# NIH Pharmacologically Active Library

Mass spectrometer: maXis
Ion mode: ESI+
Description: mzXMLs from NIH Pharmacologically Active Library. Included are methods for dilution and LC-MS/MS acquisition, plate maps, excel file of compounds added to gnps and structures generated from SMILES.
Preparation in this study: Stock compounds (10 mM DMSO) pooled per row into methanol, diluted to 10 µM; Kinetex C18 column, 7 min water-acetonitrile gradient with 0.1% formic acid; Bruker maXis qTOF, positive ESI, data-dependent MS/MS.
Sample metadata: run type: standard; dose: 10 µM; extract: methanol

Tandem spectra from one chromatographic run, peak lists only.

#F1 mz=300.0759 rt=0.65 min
(168.033,100)
(134.051,33)
(169.043,25)
(162.975,21)
(151.006,21)
(152.001,20)
(165.075,20)
(170.045,19)
(166.079,18)
(160.973,18)

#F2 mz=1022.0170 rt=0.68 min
(943.996,100)
(708.112,34)
(203.024,29)
(737.699,26)
(944.113,25)
(754.990,24)
(249.044,23)
(292.901,22)
(568.850,21)
(944.994,19)

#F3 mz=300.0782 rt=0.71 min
(151.005,100)
(168.032,44)
(149.937,26)
(126.989,24)
(214.868,23)
(124.936,22)
(134.053,21)
(180.986,19)
(180.083,18)
(162.960,17)

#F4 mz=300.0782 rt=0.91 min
(168.031,100)
(151.008,51)
(107.038,18)
(128.149,18)
(169.025,18)
(208.023,17)
(98.094,17)
(104.073,17)
(166.071,17)
(192.104,15)

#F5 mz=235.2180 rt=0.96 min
(235.216,100)
(154.928,23)
(150.968,21)
(191.842,20)
(98.101,17)
(160.911,17)
(233.210,17)
(99.102,16)
(168.988,15)
(181.038,15)

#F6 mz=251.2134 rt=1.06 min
(251.210,100)
(233.204,38)
(234.955,29)
(105.070,28)
(249.201,27)
(165.129,24)
(160.911,23)
(156.971,8)
(136.112,5)

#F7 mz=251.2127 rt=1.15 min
(136.113,100)
(122.096,87)
(234.942,84)
(187.934,80)
(176.144,78)
(234.250,69)
(122.074,67)
(249.188,60)
(194.131,58)
(216.953,55)

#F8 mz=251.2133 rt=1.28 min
(198.928,100)
(194.173,95)
(249.204,90)
(91.941,84)
(101.869,82)
(193.173,80)
(105.068,79)
(216.945,79)
(98.092,72)
(104.999,69)

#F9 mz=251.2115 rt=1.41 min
(114.088,100)
(111.101,90)
(148.108,88)
(77.884,87)
(130.996,87)
(178.149,85)
(198.939,85)
(110.099,81)
(151.139,81)
(136.112,77)

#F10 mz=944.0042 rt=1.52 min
(484.086,100)
(599.091,65)
(532.655,62)
(583.291,61)
(731.679,58)
(455.738,57)
(177.984,51)
(727.254,49)
(476.770,45)
(263.117,43)

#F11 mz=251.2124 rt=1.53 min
(251.209,100)
(98.103,38)
(136.110,33)
(134.102,32)
(137.120,32)
(180.981,18)
(234.958,18)
(234.903,17)
(100.119,16)
(122.099,16)

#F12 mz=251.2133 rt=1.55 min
(136.112,100)
(137.113,74)
(249.196,65)
(193.167,62)
(216.186,50)
(239.908,48)
(128.986,47)
(98.091,42)
(138.118,42)
(191.170,42)

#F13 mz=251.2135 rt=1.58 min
(251.212,100)
(137.123,14)
(249.209,13)
(151.139,13)
(234.949,12)
(121.158,11)
(162.125,11)
(198.907,11)
(191.157,10)
(226.903,10)

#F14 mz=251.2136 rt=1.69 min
(251.212,100)
(98.097,19)
(137.119,14)
(124.113,8)
(193.169,8)
(95.078,7)
(242.907,7)
(234.947,6)
(130.157,6)
(150.105,6)

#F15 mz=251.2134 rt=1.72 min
(251.210,100)
(137.120,19)
(98.095,15)
(193.167,15)
(136.113,13)
(122.097,9)
(233.201,9)
(138.117,8)
(191.151,8)
(192.167,7)

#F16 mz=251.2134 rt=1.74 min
(251.210,100)
(193.163,11)
(136.113,10)
(150.126,8)
(98.098,8)
(137.119,7)
(110.099,7)
(166.056,6)
(125.109,6)
(134.092,6)

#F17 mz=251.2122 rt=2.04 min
(251.211,100)
(137.118,58)
(234.942,50)
(98.096,43)
(176.961,42)
(174.983,38)
(150.123,35)
(187.931,35)
(115.962,30)
(130.007,28)

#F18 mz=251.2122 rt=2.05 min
(251.210,100)
(233.201,60)
(174.986,38)
(137.119,34)
(234.961,27)
(116.967,26)
(57.912,26)
(98.102,25)
(193.167,22)
(208.934,21)

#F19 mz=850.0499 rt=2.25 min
(808.002,100)
(203.067,37)
(521.719,34)
(161.037,32)
(556.804,30)
(588.692,29)
(585.880,27)
(651.797,25)
(521.469,24)
(600.851,24)

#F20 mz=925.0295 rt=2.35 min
(922.014,100)
(923.005,31)
(677.981,23)
(789.992,11)
(769.959,10)
(453.927,9)
(790.992,9)
(881.146,8)
(339.937,8)
(258.003,8)

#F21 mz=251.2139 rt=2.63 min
(251.213,100)
(216.953,43)
(133.103,41)
(175.908,38)
(98.090,36)
(131.900,35)
(168.980,34)
(180.914,33)
(223.218,24)
(216.932,23)

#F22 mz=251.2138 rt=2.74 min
(251.211,100)
(137.121,36)
(193.171,32)
(98.097,19)
(233.199,15)
(120.092,13)
(124.118,12)
(134.089,11)
(180.933,11)
(206.148,11)

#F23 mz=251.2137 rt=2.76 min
(251.211,100)
(98.097,19)
(136.112,12)
(137.118,11)
(221.201,9)
(233.197,9)
(134.096,9)
(234.950,8)
(191.163,7)
(150.129,7)

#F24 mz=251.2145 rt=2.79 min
(251.212,100)
(137.118,25)
(136.112,18)
(168.915,17)
(98.097,16)
(150.132,14)
(151.136,14)
(150.106,14)
(217.018,14)
(219.199,14)

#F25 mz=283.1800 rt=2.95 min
(121.063,100)
(121.095,22)
(222.939,14)
(96.085,13)
(181.128,13)
(261.261,13)
(53.983,12)
(128.929,12)
(242.253,11)
(176.995,11)

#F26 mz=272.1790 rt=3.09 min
(121.065,100)
(101.954,21)
(239.923,19)
(55.028,17)
(133.067,15)
(158.983,15)
(122.065,14)
(206.093,14)
(212.140,14)
(216.948,13)

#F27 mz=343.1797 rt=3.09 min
(263.174,100)
(245.017,85)
(178.124,47)
(195.075,39)
(148.111,36)
(192.074,36)
(189.013,34)
(225.888,34)
(150.127,33)
(226.056,32)

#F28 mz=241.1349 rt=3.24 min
(121.064,100)
(115.951,28)
(116.930,24)
(174.962,24)
(92.896,22)
(122.068,21)
(49.992,20)
(109.101,20)
(170.102,17)
(174.983,17)

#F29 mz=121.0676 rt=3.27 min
(121.067,100)
(91.053,42)
(107.050,29)
(106.035,25)
(119.051,21)
(106.064,20)
(107.075,19)
(99.136,17)
(103.052,17)
(107.851,4)

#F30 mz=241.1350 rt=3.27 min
(121.065,100)
(122.067,22)
(185.112,9)
(122.977,9)
(54.004,8)
(119.067,8)
(204.949,8)
(241.133,8)
(130.062,8)
(178.928,8)

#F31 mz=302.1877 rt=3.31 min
(121.064,100)
(241.150,15)
(150.130,13)
(109.951,12)
(202.110,10)
(181.051,10)
(145.103,10)
(141.098,9)
(169.086,9)
(241.127,9)

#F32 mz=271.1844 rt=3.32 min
(184.110,100)
(185.118,86)
(226.161,71)
(198.121,58)
(170.100,50)
(145.084,45)
(169.081,45)
(130.937,43)
(141.841,41)
(190.914,41)

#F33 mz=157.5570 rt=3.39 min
(129.008,100)
(138.044,91)
(137.042,81)
(139.027,80)
(100.018,76)
(151.002,76)
(120.937,74)
(115.960,69)

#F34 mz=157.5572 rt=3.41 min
(113.042,100)
(123.877,93)
(110.965,84)
(140.050,76)
(139.055,73)
(110.994,67)
(138.048,67)
(134.932,64)
(115.048,62)
(114.043,38)

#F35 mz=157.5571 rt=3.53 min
(137.040,100)
(138.045,96)
(139.051,63)
(58.916,50)
(92.915,49)
(142.050,45)
(84.991,38)
(111.022,35)
(150.953,34)
(155.087,28)

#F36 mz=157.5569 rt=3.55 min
(134.898,100)
(113.046,97)
(123.890,93)
(111.017,87)
(93.105,85)
(126.957,80)
(137.038,75)
(139.063,75)
(85.057,70)
(97.998,70)

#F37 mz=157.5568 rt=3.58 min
(137.039,100)
(138.044,83)
(150.006,46)
(156.005,46)
(116.035,43)
(78.045,40)
(113.044,39)
(111.022,36)
(115.040,35)
(128.047,34)

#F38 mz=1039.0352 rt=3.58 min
(361.001,100)
(363.002,36)
(362.006,21)
(365.001,10)
(364.001,10)
(321.012,9)
(181.016,6)
(363.175,6)
(394.963,6)
(167.001,6)

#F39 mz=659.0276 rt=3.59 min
(321.008,100)
(323.003,38)
(240.023,15)
(303.979,15)
(322.011,10)
(177.058,9)
(242.024,7)
(268.172,5)
(212.020,5)
(177.894,5)

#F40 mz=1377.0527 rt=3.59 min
(361.002,100)
(362.007,15)
(518.483,13)
(379.014,12)
(362.995,12)
(363.989,12)
(446.964,12)
(358.415,11)
(575.153,10)
(527.994,9)

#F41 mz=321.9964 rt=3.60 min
(152.060,100)
(150.046,96)
(185.014,92)
(177.057,81)
(243.018,72)
(241.006,70)
(245.023,61)
(186.022,50)
(207.040,50)
(161.015,47)

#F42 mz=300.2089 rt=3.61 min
(135.078,100)
(135.048,24)
(166.082,23)
(98.096,22)
(255.141,22)
(123.114,21)
(136.075,21)
(277.027,20)
(119.048,19)
(152.992,19)

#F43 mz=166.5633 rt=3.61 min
(121.075,100)
(159.000,45)
(104.044,5)

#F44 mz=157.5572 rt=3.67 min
(125.987,100)
(138.044,81)
(143.053,69)
(136.061,57)
(108.870,53)
(150.003,53)
(147.039,49)
(113.031,48)
(120.937,47)
(137.038,46)

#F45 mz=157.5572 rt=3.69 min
(137.038,100)
(138.045,81)
(139.042,51)
(114.033,29)
(146.998,26)
(113.037,24)
(143.036,21)
(79.109,21)
(62.959,20)
(99.023,19)

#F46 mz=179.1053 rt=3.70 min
(164.048,100)
(165.055,31)
(143.036,9)
(137.929,8)
(94.031,7)
(88.100,7)
(90.023,7)
(101.005,7)
(105.029,7)
(101.025,7)

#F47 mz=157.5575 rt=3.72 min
(137.037,100)
(138.046,96)
(139.044,51)
(115.047,48)
(114.046,40)
(125.983,40)
(113.038,35)
(149.010,34)
(92.924,28)
(112.028,27)

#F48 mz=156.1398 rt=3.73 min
(138.045,100)
(140.047,90)
(149.013,69)
(137.038,63)
(149.932,46)
(52.911,42)
(115.035,41)
(98.013,40)
(55.022,39)
(112.033,38)

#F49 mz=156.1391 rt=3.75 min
(137.038,100)
(140.050,51)
(114.044,45)
(124.838,30)
(126.038,27)
(142.886,27)
(94.131,25)
(114.837,24)
(121.040,24)
(86.014,23)

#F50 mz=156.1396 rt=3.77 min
(138.044,100)
(114.046,70)
(139.054,47)
(139.038,47)
(132.839,40)
(137.037,40)
(140.049,39)
(125.000,34)
(115.972,33)
(143.040,31)

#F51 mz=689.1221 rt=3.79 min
(378.027,100)
(376.036,93)
(392.014,64)
(379.026,62)
(338.975,58)
(394.020,58)
(538.815,51)
(402.998,42)
(404.009,41)
(313.075,40)

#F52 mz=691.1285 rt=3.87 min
(376.024,100)
(378.029,76)
(310.065,74)
(402.014,74)
(312.081,57)
(392.020,52)
(394.028,45)
(429.754,42)
(393.019,40)
(395.017,39)

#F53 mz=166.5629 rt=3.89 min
(164.048,100)
(165.055,30)
(137.040,29)
(138.045,25)
(140.049,17)
(113.041,10)
(123.999,8)
(111.021,8)
(156.080,8)
(162.036,8)

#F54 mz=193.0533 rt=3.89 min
(164.047,100)
(193.051,81)
(165.054,39)
(138.045,16)
(137.038,16)
(163.977,15)
(88.102,14)
(134.937,13)
(67.891,13)
(183.062,13)

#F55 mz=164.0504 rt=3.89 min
(164.048,100)
(137.037,35)
(138.042,33)
(142.071,18)
(142.035,15)
(113.035,15)
(114.051,15)
(141.054,12)
(125.982,12)
(139.054,12)

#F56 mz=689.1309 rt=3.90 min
(376.024,100)
(392.021,76)
(394.019,75)
(378.021,69)
(312.087,45)
(377.029,39)
(393.029,34)
(402.013,28)
(404.015,28)
(396.042,27)

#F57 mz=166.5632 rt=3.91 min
(164.048,100)
(165.056,29)
(138.048,29)
(137.037,21)
(140.063,14)
(140.034,12)
(150.009,12)
(119.032,11)
(138.008,11)
(120.985,11)

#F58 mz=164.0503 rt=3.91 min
(164.050,100)
(113.033,23)
(138.050,20)
(75.957,20)
(90.044,18)
(124.096,18)
(137.041,18)
(149.022,18)
(121.082,17)
(139.046,17)

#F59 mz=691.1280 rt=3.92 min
(376.020,100)
(378.025,84)
(392.015,73)
(394.028,62)
(312.079,41)
(402.012,38)
(310.062,36)
(377.024,33)
(308.059,32)
(396.031,25)

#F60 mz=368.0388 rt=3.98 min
(141.012,100)
(232.958,38)
(158.115,32)
(142.015,32)
(361.341,30)
(210.020,28)
(119.085,25)
(151.127,25)
(221.000,24)
(171.017,23)

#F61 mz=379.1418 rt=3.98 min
(343.161,100)
(379.138,70)
(203.913,36)
(255.159,34)
(344.170,34)
(278.162,25)
(113.061,24)
(149.035,24)
(140.916,23)
(235.144,23)

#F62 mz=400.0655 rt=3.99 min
(141.010,100)
(323.019,55)
(281.000,30)
(180.067,29)
(184.990,28)
(213.043,27)
(182.030,26)
(204.047,25)
(282.999,25)
(153.147,24)

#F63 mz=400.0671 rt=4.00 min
(141.010,100)
(125.017,36)
(199.013,28)
(115.033,23)
(114.002,22)
(182.020,21)
(281.005,21)
(202.102,16)
(202.056,15)
(143.096,14)

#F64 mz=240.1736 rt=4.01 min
(240.172,100)
(140.951,51)
(197.112,51)
(181.091,49)
(222.132,47)
(196.107,46)
(238.150,45)
(178.978,44)
(195.985,44)
(199.121,44)

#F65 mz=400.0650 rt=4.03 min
(141.009,100)
(323.025,27)
(281.005,24)
(182.029,22)
(125.014,22)
(282.006,20)
(323.020,19)
(298.198,17)
(115.033,16)
(148.047,15)

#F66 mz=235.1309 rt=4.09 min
(180.084,100)
(140.966,64)
(209.093,54)
(137.082,44)
(66.895,42)
(133.929,40)
(134.932,38)
(184.109,33)
(182.097,30)
(208.075,29)

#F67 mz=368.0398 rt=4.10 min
(141.012,100)
(114.004,48)
(143.012,27)
(294.037,21)
(209.995,18)
(292.023,17)
(134.949,16)
(118.059,15)
(115.031,14)
(182.086,14)

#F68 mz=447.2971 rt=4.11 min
(447.294,100)
(121.104,33)
(302.022,28)
(149.017,27)
(182.096,26)
(427.994,26)
(192.090,24)
(238.925,24)
(220.190,24)
(350.180,24)

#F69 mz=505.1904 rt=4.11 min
(182.094,100)
(253.093,38)
(225.101,34)
(183.099,14)
(104.049,10)
(269.787,10)
(165.078,9)
(142.941,9)
(351.172,8)
(258.159,8)

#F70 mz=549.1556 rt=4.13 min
(297.064,100)
(251.090,39)
(257.128,32)
(182.103,26)
(263.896,25)
(298.061,25)
(539.309,24)
(202.110,23)
(117.959,23)
(385.277,21)

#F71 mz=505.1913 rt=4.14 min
(182.096,100)
(225.102,23)
(253.093,22)
(254.101,14)
(175.054,13)
(183.101,9)
(312.999,9)
(210.086,9)
(346.981,8)
(104.050,8)

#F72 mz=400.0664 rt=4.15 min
(141.011,100)
(281.005,25)
(182.027,21)
(199.002,19)
(153.000,13)
(121.026,13)
(135.043,12)
(183.010,11)
(142.012,11)
(115.032,11)

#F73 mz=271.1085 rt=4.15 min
(182.093,100)
(146.921,37)
(249.041,36)
(137.094,35)
(144.026,34)
(128.943,33)
(104.048,32)
(257.907,30)
(129.165,29)
(206.073,28)

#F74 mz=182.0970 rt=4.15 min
(104.049,100)
(165.081,51)
(147.972,47)
(182.096,43)
(97.938,42)
(114.959,41)
(180.079,40)
(113.958,32)

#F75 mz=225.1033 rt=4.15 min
(165.067,100)
(182.094,50)
(210.090,34)
(133.023,33)
(142.026,33)
(104.050,31)
(130.042,31)
(122.953,29)
(124.021,28)
(134.974,26)

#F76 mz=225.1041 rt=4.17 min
(165.070,100)
(180.079,33)
(104.050,22)
(153.066,16)
(105.029,15)
(156.977,15)
(46.964,14)
(153.026,14)
(166.963,14)
(83.987,14)

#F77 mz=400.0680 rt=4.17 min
(323.016,100)
(141.010,86)
(281.006,74)
(224.079,73)
(264.194,70)
(106.051,68)
(125.025,68)
(135.044,62)
(165.070,59)
(389.350,59)

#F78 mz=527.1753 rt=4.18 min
(275.077,100)
(182.097,18)
(276.079,17)
(237.052,15)
(389.664,12)
(253.095,11)
(294.101,11)
(249.050,11)
(219.989,11)
(121.099,10)

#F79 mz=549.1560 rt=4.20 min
(297.060,100)
(298.059,18)
(348.190,13)
(138.945,12)
(201.914,12)
(289.000,12)
(329.066,12)
(379.078,12)
(253.084,11)
(345.077,11)

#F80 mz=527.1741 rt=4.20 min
(275.077,100)
(457.222,16)
(182.091,14)
(309.056,14)
(210.083,13)
(194.805,13)
(229.067,12)
(276.160,12)
(248.074,12)
(258.019,12)

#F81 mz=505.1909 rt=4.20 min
(182.095,100)
(183.099,23)
(253.096,15)
(225.101,11)
(104.049,9)
(254.096,6)
(175.050,5)
(105.036,4)
(210.092,4)
(255.103,4)

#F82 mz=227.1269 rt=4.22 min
(165.068,100)
(180.081,28)
(166.073,23)
(182.096,22)
(104.051,21)
(192.078,18)
(160.058,15)
(132.062,14)
(124.022,14)
(193.054,13)

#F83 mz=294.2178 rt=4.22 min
(182.095,100)
(104.050,11)
(183.095,11)
(261.068,10)
(60.028,8)
(123.088,8)
(128.983,8)
(73.930,8)
(122.070,7)
(229.058,7)

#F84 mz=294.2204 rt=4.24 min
(182.093,100)
(110.071,53)
(183.095,29)
(109.065,27)
(184.898,20)
(122.073,20)
(104.056,19)
(119.062,18)
(45.952,17)
(218.972,16)

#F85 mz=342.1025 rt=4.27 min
(193.052,100)
(271.061,94)
(228.018,57)
(164.046,29)
(272.067,26)
(342.100,25)
(316.112,22)
(194.060,21)
(314.099,19)
(273.062,19)

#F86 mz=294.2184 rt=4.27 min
(182.092,100)
(122.068,24)
(110.072,23)
(183.097,20)
(71.031,17)
(200.875,17)
(227.972,15)
(123.071,14)
(179.085,13)
(136.084,12)

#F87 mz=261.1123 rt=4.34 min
(152.061,100)
(243.019,77)
(128.056,41)
(149.015,40)
(138.994,39)
(244.007,37)
(140.947,36)
(218.934,33)
(218.148,30)
(155.044,29)

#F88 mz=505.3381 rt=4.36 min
(505.336,100)
(207.917,10)
(156.132,10)
(487.279,10)
(133.832,9)
(408.373,8)
(453.107,8)
(130.994,8)
(84.058,8)
(364.230,8)

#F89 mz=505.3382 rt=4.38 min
(505.333,100)
(430.386,6)
(378.010,6)
(306.849,6)
(487.332,5)
(167.171,5)
(160.986,5)
(273.169,5)
(337.109,5)
(158.000,5)

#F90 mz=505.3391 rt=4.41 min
(505.333,100)
(277.310,8)
(363.349,6)
(456.329,6)
(497.300,6)
(167.035,6)
(262.856,5)
(325.021,5)
(427.184,5)
(210.884,5)

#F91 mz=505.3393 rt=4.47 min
(505.334,100)
(503.307,53)
(503.349,43)
(133.080,40)
(318.857,39)
(325.340,38)
(261.029,35)
(275.010,35)
(490.694,34)
(352.822,31)

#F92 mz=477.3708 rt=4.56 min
(250.177,100)
(251.178,25)
(307.115,22)
(160.986,21)
(134.842,20)
(469.324,20)
(475.229,19)
(212.976,19)
(180.061,18)
(221.030,18)

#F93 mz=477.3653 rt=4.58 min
(250.178,100)
(196.089,18)
(251.180,15)
(92.042,13)
(299.031,13)
(268.906,13)
(205.120,13)
(376.193,12)
(252.189,11)
(230.162,10)

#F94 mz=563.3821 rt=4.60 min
(563.374,100)
(269.092,5)
(85.028,5)
(333.134,5)
(271.143,4)
(325.933,4)
(144.067,4)
(331.875,4)
(389.257,4)
(491.004,4)

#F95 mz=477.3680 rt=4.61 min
(250.178,100)
(251.172,34)
(475.281,21)
(303.009,14)
(130.026,13)
(249.997,11)
(208.946,11)
(257.859,11)
(261.059,10)
(309.169,10)

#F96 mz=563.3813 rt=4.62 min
(563.374,100)
(235.135,3)
(549.316,3)
(512.113,3)
(409.497,2)
(250.913,2)
(274.908,2)
(499.681,2)
(551.726,2)
(429.850,2)

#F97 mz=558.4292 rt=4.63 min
(380.840,100)
(501.133,86)
(445.001,82)
(371.126,81)
(515.267,77)
(109.063,74)
(226.955,72)
(266.135,70)
(161.032,68)
(336.294,67)

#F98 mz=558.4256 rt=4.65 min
(317.036,100)
(220.941,87)
(200.069,77)
(328.171,70)
(363.409,69)
(302.164,66)
(423.391,66)
(331.211,64)
(309.336,60)
(242.176,59)

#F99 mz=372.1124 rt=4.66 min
(193.051,100)
(372.109,82)
(228.015,38)
(340.084,29)
(254.022,28)
(194.050,27)
(230.024,27)
(271.062,26)
(229.019,24)
(244.047,22)

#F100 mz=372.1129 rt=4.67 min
(193.049,100)
(228.022,71)
(164.050,30)
(340.085,27)
(230.016,27)
(372.111,25)
(229.026,21)
(200.029,19)
(194.052,18)
(273.063,15)

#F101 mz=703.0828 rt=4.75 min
(115.033,100)
(141.010,54)
(352.040,52)
(184.054,12)
(116.035,11)
(117.030,9)
(143.008,8)
(353.048,8)
(404.866,6)
(313.150,5)

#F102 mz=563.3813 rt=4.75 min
(563.377,100)
(561.357,47)
(377.174,36)
(288.287,34)
(237.270,32)
(149.032,30)
(213.153,30)
(139.018,28)
(255.997,27)
(559.669,27)

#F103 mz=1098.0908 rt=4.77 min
(256.000,100)
(396.002,66)
(228.019,35)
(257.995,28)
(397.007,15)
(257.002,15)
(397.993,15)
(274.014,10)
(170.058,8)
(222.782,8)

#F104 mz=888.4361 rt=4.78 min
(537.390,100)
(374.027,58)
(366.840,32)
(601.373,32)
(278.015,30)
(165.070,28)
(376.301,28)
(138.013,27)
(155.027,24)
(538.389,24)

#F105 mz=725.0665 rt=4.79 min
(137.014,100)
(374.021,75)
(259.997,43)
(375.024,23)
(206.033,14)
(376.019,12)
(278.008,11)
(234.019,11)
(261.997,10)
(260.996,8)

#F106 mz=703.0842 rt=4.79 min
(115.032,100)
(141.011,57)
(352.040,57)
(353.044,12)
(354.044,8)
(184.052,7)
(117.029,6)
(142.013,5)
(116.032,5)
(194.027,4)

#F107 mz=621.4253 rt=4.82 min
(352.038,100)
(156.172,73)
(156.946,69)
(446.417,65)
(397.197,64)
(452.104,62)
(402.794,61)
(251.178,59)
(311.022,56)
(323.222,55)

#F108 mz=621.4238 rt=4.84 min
(621.415,100)
(391.737,4)
(351.168,4)
(297.058,4)
(448.294,4)
(595.010,4)
(482.825,4)
(371.233,3)
(562.346,3)
(390.258,3)

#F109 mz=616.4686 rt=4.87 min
(226.948,100)
(211.943,66)
(357.236,64)
(336.995,63)
(414.222,58)
(278.145,57)
(469.574,57)
(537.409,54)
(460.821,53)
(327.202,51)

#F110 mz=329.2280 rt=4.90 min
(193.050,100)
(271.061,35)
(299.071,31)
(228.019,30)
(164.050,27)
(297.078,27)
(200.023,22)
(273.061,21)
(272.064,17)
(165.053,15)

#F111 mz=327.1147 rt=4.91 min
(193.051,100)
(271.063,91)
(228.018,65)
(297.080,54)
(273.059,52)
(113.107,35)
(230.016,25)
(299.075,18)
(200.027,15)
(272.064,15)

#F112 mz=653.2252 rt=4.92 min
(297.077,100)
(340.118,54)
(299.079,25)
(271.064,24)
(298.077,17)
(272.069,15)
(342.116,13)
(273.057,12)
(341.117,9)
(187.121,8)

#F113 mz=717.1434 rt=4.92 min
(717.136,100)
(715.135,54)
(271.068,53)
(299.074,47)
(273.057,43)
(445.074,41)
(378.025,37)
(711.167,34)
(228.026,33)
(530.920,33)

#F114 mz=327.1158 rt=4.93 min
(271.062,100)
(193.051,98)
(228.019,79)
(297.077,62)
(273.057,32)
(230.016,28)
(113.107,25)
(272.064,21)
(194.054,21)
(164.048,19)

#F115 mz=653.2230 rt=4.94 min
(297.076,100)
(299.077,82)
(340.120,73)
(271.059,68)
(298.080,47)
(278.285,34)
(301.089,33)
(231.120,30)
(341.118,30)
(250.173,29)

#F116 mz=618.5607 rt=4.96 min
(278.282,100)
(276.267,37)
(279.284,19)
(358.216,11)
(277.269,11)
(340.201,10)
(280.287,6)
(196.206,6)
(338.180,5)
(615.463,4)

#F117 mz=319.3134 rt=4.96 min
(278.282,100)
(279.284,59)
(123.114,41)
(182.189,29)
(238.124,28)
(95.084,28)
(111.116,27)
(168.174,27)
(178.045,26)
(237.227,25)

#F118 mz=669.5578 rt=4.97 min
(278.282,100)
(279.286,20)
(280.286,13)
(182.189,11)
(512.576,8)
(114.115,8)
(537.388,7)
(646.028,7)
(353.376,7)
(161.027,7)
